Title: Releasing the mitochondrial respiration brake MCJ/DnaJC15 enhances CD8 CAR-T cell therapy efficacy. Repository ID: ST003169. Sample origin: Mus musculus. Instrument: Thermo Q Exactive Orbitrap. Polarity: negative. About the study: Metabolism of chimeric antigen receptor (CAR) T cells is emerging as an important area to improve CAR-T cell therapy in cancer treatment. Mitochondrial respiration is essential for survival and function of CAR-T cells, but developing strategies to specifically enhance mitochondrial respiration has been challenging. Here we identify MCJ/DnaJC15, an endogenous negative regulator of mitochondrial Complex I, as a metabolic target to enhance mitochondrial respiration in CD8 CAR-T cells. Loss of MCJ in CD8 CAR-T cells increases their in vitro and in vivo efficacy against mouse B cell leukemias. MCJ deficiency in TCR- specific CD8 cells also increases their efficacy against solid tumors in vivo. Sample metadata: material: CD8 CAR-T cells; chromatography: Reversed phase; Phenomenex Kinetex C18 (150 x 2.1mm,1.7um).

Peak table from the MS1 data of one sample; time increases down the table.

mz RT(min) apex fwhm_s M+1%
823.646 3.39 6.1e4 6 -
365.249 3.40 9.1e4 3 -
344.170 3.40 8.2e4 3 -
97.981 3.40 7.6e4 6 -
183.066 3.40 6.9e4 7 -
132.868 3.40 1.2e5 24 -
146.912 3.41 1.1e5 9 -
83.025 3.41 2.0e5 2 -
160.943 3.41 7.7e4 20 -
171.139 3.41 6.0e4 4 -
367.269 3.41 1.6e5 11 -
399.252 3.41 8.2e4 18 -
365.280 3.41 7.5e4 8 -
394.299 3.41 7.3e4 9 -
369.268 3.41 7.2e4 3 -
654.462 3.41 6.8e4 24 -
417.172 3.41 6.3e4 6 -
102.957 3.41 6.2e4 5 -
167.035 3.41 6.0e4 4 -
160.937 3.42 1.9e5 4 -
153.092 3.42 6.6e4 14 -
342.178 3.43 3.6e5 27 -
97.328 3.43 6.2e4 4 -
389.284 3.43 6.1e4 4 -
92.928 3.45 7.2e4 17 -
569.329 3.46 3.1e5 31 -
99.926 3.46 3.0e5 53 -
365.250 3.46 9.1e4 5 -
253.217 3.46 6.9e4 9 -
429.108 3.46 6.7e4 6 -
155.035 3.46 6.3e4 11 -
677.550 3.46 1.9e5 11 -
207.106 3.46 1.7e5 11 -
538.378 3.46 7.6e4 3 -
449.340 3.46 7.4e4 5 -
79.030 3.46 6.3e4 6 -
217.854 3.46 2.2e5 23 -
160.937 3.46 1.8e5 2 -
295.264 3.46 1.2e5 3 -
395.293 3.47 1.5e5 4 -
679.546 3.47 8.9e4 2 -
365.249 3.47 8.0e4 7 -
852.503 3.47 5.8e4 5 -
105.960 3.48 1.2e5 43 -
366.218 3.48 9.0e4 2 -
369.268 3.48 8.0e4 4 -
100.934 3.48 2.5e5 41 -
160.911 3.48 1.2e5 40 -
214.859 3.48 1.1e5 27 -
249.078 3.48 1.1e5 1 -
267.144 3.48 6.1e4 9 -
367.270 3.49 1.3e5 1 -
134.865 3.49 8.3e4 29 -
281.139 3.49 6.2e4 16 -
167.037 3.49 1.0e5 2 -
248.973 3.49 6.0e4 10 -
91.022 3.50 1.4e5 2 -
117.933 3.50 1.0e5 2 -
344.170 3.50 7.8e4 4 -
144.923 3.50 9.2e4 24 -
134.897 3.50 8.3e4 2 -
135.895 3.50 4.5e5 40 -
207.106 3.50 1.7e5 4 -
160.937 3.51 1.8e5 4 -
389.296 3.51 7.4e4 1 -
823.185 3.52 2.2e5 6 -
218.852 3.52 7.3e4 14 -
897.197 3.52 6.6e4 4 -
225.062 3.52 7.9e4 9 -
112.986 3.53 6.2e5 24 -
91.022 3.53 1.7e5 3 -
177.913 3.53 6.5e4 5 -
241.056 3.53 4.7e5 7 -
804.197 3.53 4.5e5 8 81
202.970 3.53 1.3e5 4 -
134.897 3.53 7.8e4 7 -
792.531 3.53 6.5e4 12 -
240.063 3.54 2.9e5 8 -
314.078 3.54 1.9e5 5 -
325.079 3.54 1.3e5 7 -
800.161 3.54 9.6e4 6 -
82.972 3.54 8.2e4 33 -
420.153 3.54 6.7e4 9 -
375.278 3.54 6.1e4 4 -
79.957 3.55 7.0e4 10 -
201.077 3.55 6.3e4 7 -
160.937 3.55 1.7e5 3 -
132.923 3.55 6.8e4 25 -
803.197 3.55 5.8e5 7 -
166.040 3.55 2.9e5 8 -
224.028 3.55 2.6e5 8 -
149.010 3.55 2.6e5 8 -
88.130 3.55 2.1e5 6 -
88.352 3.55 1.3e5 6 -
297.047 3.55 1.3e5 6 -
824.183 3.55 1.0e5 7 -
241.063 3.55 8.2e4 6 -
88.241 3.55 8.2e4 5 -
242.056 3.55 6.8e4 5 -
136.893 3.56 7.3e4 2 -
127.004 3.56 6.0e4 4 -
295.264 3.56 6.2e4 5 -
192.083 3.57 1.6e5 12 -
762.160 3.57 9.9e4 7 -
387.097 3.57 9.3e4 5 -
283.068 3.57 6.2e4 4 -
699.516 3.58 6.0e4 3 -
349.091 3.59 8.0e4 14 -
83.025 3.59 2.6e5 2 -
276.058 3.59 7.8e4 10 -
249.153 3.59 6.4e4 8 -
178.067 3.59 2.0e5 9 -
315.075 3.59 1.6e5 6 -
761.160 3.59 1.4e5 9 -
347.094 3.59 1.4e5 18 -
351.231 3.59 1.2e5 26 -
253.217 3.59 8.6e4 4 -
112.955 3.59 6.9e4 29 -
137.024 3.59 6.7e4 8 -
185.075 3.60 2.3e5 10 -
207.106 3.60 1.9e5 4 -
344.175 3.60 1.8e5 27 -
401.141 3.60 1.3e5 27 -
116.972 3.60 8.3e4 10 -
159.939 3.60 5.6e5 8 -
419.151 3.60 3.6e5 29 -
764.158 3.60 8.0e4 6 -
281.139 3.61 5.8e4 4 -
763.157 3.62 1.1e5 12 -
222.125 3.62 1.8e5 9 -
367.269 3.62 1.7e5 5 -
345.168 3.62 9.6e4 8 -
644.394 3.62 6.0e4 4 -
513.355 3.63 1.7e5 11 37
785.670 3.63 9.7e4 8 -
261.985 3.63 7.1e4 6 -
135.043 3.63 6.6e4 33 -
133.992 3.63 6.5e4 1 -
417.322 3.63 6.2e4 2 -
804.576 3.63 6.2e4 6 -
669.623 3.63 1.5e5 8 53
237.098 3.63 1.4e5 11 -
175.080 3.63 1.2e5 8 -
369.301 3.63 6.7e4 4 -
139.040 3.63 5.9e4 12 -
389.292 3.64 1.9e5 5 -
421.148 3.64 1.8e5 15 -
222.121 3.64 9.4e4 9 -
782.618 3.64 8.5e4 11 -
365.249 3.64 7.6e4 5 -
138.020 3.64 6.9e4 5 -
743.524 3.64 1.7e5 12 61
342.173 3.64 1.7e5 29 -
699.516 3.64 8.1e4 3 -
313.115 3.64 7.4e4 5 -
174.934 3.64 7.3e4 15 -
562.315 3.64 7.0e4 2 -
461.364 3.64 6.7e4 3 -
530.289 3.64 6.6e4 6 -
79.957 3.64 6.3e4 6 -
355.089 3.64 6.2e4 2 -
653.459 3.64 1.4e5 12 -
678.553 3.64 1.0e5 8 -
83.025 3.65 2.8e5 1 -
429.108 3.65 7.3e4 8 -
277.051 3.65 3.0e5 31 -
183.066 3.65 6.9e4 5 -
655.456 3.65 6.9e4 8 -
698.361 3.65 6.6e4 9 -
73.030 3.65 5.8e4 3 -
117.933 3.66 9.3e4 10 -
306.197 3.66 1.4e5 10 -
276.054 3.66 9.5e4 19 -
407.266 3.66 7.6e4 4 -
115.076 3.66 6.7e4 8 -
371.138 3.67 1.4e5 10 -
145.087 3.67 6.3e4 2 -
273.075 3.67 1.3e5 18 -
111.009 3.67 1.1e5 14 -
185.118 3.67 7.8e4 9 -
611.383 3.67 7.3e4 10 -
461.349 3.67 6.9e4 6 -
87.009 3.68 5.3e5 9 -
821.647 3.68 1.3e5 12 -
277.145 3.68 6.6e4 11 -
257.139 3.68 6.3e4 1 -
181.051 3.68 5.8e4 2 -
171.139 3.68 8.3e4 9 -
281.139 3.68 6.8e4 4 -
169.051 3.68 6.5e4 9 -
593.373 3.68 4.8e5 11 -
535.403 3.68 2.0e5 7 46
209.118 3.68 9.6e4 11 -
155.035 3.68 6.5e4 2 -
79.030 3.69 7.7e4 5 -
213.150 3.69 7.6e4 5 -
247.134 3.69 6.2e4 2 -
425.185 3.69 3.9e5 9 23
389.292 3.69 2.6e5 4 -
585.529 3.69 2.3e5 6 -
